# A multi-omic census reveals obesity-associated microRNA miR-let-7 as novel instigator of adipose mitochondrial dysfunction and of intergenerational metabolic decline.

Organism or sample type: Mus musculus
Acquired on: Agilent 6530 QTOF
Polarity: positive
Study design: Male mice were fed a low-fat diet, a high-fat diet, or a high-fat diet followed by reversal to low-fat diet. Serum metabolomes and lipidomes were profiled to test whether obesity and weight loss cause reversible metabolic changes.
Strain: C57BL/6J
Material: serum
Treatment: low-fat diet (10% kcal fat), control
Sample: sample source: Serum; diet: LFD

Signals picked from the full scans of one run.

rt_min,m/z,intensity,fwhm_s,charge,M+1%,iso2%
3.41,90.009,1.2e3,9,-,-,-
3.41,172.960,1.1e3,4,-,-,-
3.41,152.025,8.0e2,7,-,-,-
3.42,367.149,3.7e3,3,1,31,-
3.42,184.986,1.0e3,4,-,-,-
3.43,96.961,7.2e2,6,-,-,-
3.43,223.991,1.4e3,8,-,-,-
3.43,151.036,9.1e2,8,-,-,-
3.44,101.077,2.0e3,11,-,-,-
3.44,88.509,1.0e3,2,-,-,-
3.44,59.060,8.2e2,8,-,-,-
3.44,200.995,7.1e2,5,-,-,-
3.44,175.099,8.6e2,2,-,-,-
3.45,122.964,1.5e3,14,-,-,-
3.45,172.957,1.5e3,7,-,-,-
3.45,152.028,8.1e2,2,-,-,-
3.45,181.987,8.0e2,11,-,-,-
3.45,90.508,1.3e3,9,-,-,-
3.45,198.002,1.0e3,4,-,-,-
3.45,173.080,8.7e2,4,-,-,-
3.45,181.989,8.5e2,2,-,-,-
3.46,101.080,1.7e3,3,-,-,-
3.46,194.118,3.4e3,5,-,-,-
3.46,136.053,1.6e3,4,-,-,-
3.46,195.994,1.2e3,6,-,-,-
3.46,195.122,8.6e2,8,-,-,-
3.47,123.057,7.4e2,10,-,-,-
3.48,392.166,1.4e3,2,-,-,-
3.48,142.965,7.2e2,4,-,-,-
3.49,265.817,1.9e3,2,3,64,-
3.49,385.085,2.1e3,3,1,29,-
3.49,572.145,1.7e3,3,-,-,-
3.49,369.110,1.3e3,2,-,-,-
3.49,172.097,8.2e2,2,-,-,-
3.50,188.068,3.7e3,3,-,-,-
3.50,266.012,3.0e3,4,-,-,-
3.50,550.164,2.5e3,2,1,34,-
3.50,398.222,1.3e3,2,2,42,-
3.50,79.055,1.3e3,3,-,-,-
3.50,204.040,1.1e3,2,-,-,-
3.50,148.076,1.0e3,3,-,-,-
3.50,202.146,7.7e2,2,-,-,-
3.50,534.190,2.0e3,2,-,-,-
3.50,250.039,1.6e3,3,-,-,-
3.50,594.126,1.1e3,2,-,-,-
3.50,212.089,1.0e3,2,-,-,-
3.50,119.074,9.9e2,3,-,-,-
3.50,520.204,9.8e2,3,-,-,-
3.51,190.108,2.1e3,3,-,-,-
3.51,210.049,2.0e3,3,1,25,-
3.51,407.063,1.0e3,3,-,-,-
3.51,320.096,9.2e2,3,-,-,-
3.51,262.166,8.4e2,3,-,-,-
3.52,263.075,9.8e2,9,-,-,-
3.52,262.162,9.5e2,4,-,-,-
3.53,943.991,1.9e3,28,-,-,-
3.53,183.989,7.6e2,5,-,-,-
3.54,250.094,2.1e3,2,-,-,-
3.54,130.044,9.2e2,3,-,-,-
3.55,172.958,1.2e3,3,-,-,-
3.55,139.965,9.8e2,9,-,-,-
3.55,305.086,1.8e3,3,-,-,-
3.55,113.962,7.5e2,10,-,-,-
3.56,100.184,7.0e2,4,-,-,-
3.56,139.049,7.0e2,3,-,-,-
3.57,924.014,1.6e3,57,-,-,-
3.57,225.054,7.1e2,1,-,-,-
3.57,168.066,4.0e3,2,-,-,-
3.57,433.671,3.9e3,2,2,49,-
3.57,418.693,2.7e3,2,2,51,-
3.57,487.737,1.9e3,3,2,56,-
3.57,197.036,1.5e3,2,-,-,-
3.57,537.264,9.0e2,2,-,-,-
3.57,133.097,7.4e2,2,-,-,-
3.58,379.053,4.0e3,2,-,-,-
3.58,373.035,3.1e3,2,-,-,-
3.58,425.686,2.6e3,2,2,48,-
3.58,417.702,2.4e3,2,2,42,-
3.58,99.044,1.9e3,2,-,-,-
3.58,128.068,1.9e3,3,-,-,-
3.58,81.034,1.7e3,2,-,-,-
3.58,310.125,1.2e3,1,-,-,-
3.58,555.275,1.2e3,1,1,25,-
3.58,442.091,1.1e3,1,-,-,-
3.58,155.009,1.1e3,2,-,-,-
3.58,311.074,9.2e2,2,-,-,-
3.59,265.079,4.0e3,2,-,-,-
3.59,432.139,2.8e3,3,-,-,-
3.59,71.050,2.8e3,3,-,-,-
3.59,117.055,2.7e3,2,-,-,-
3.59,241.028,2.1e3,3,-,-,-
3.59,530.133,1.3e3,2,-,-,-
3.59,110.015,1.3e3,2,-,-,-
3.59,433.165,9.6e2,3,-,-,-
3.59,184.029,8.7e2,2,-,-,-
3.59,246.007,7.5e2,2,-,-,-
3.59,147.083,3.7e3,4,-,-,-
3.59,267.099,1.8e3,2,-,-,-
3.59,263.079,1.0e3,12,-,-,-
3.60,329.140,1.2e3,5,-,-,-
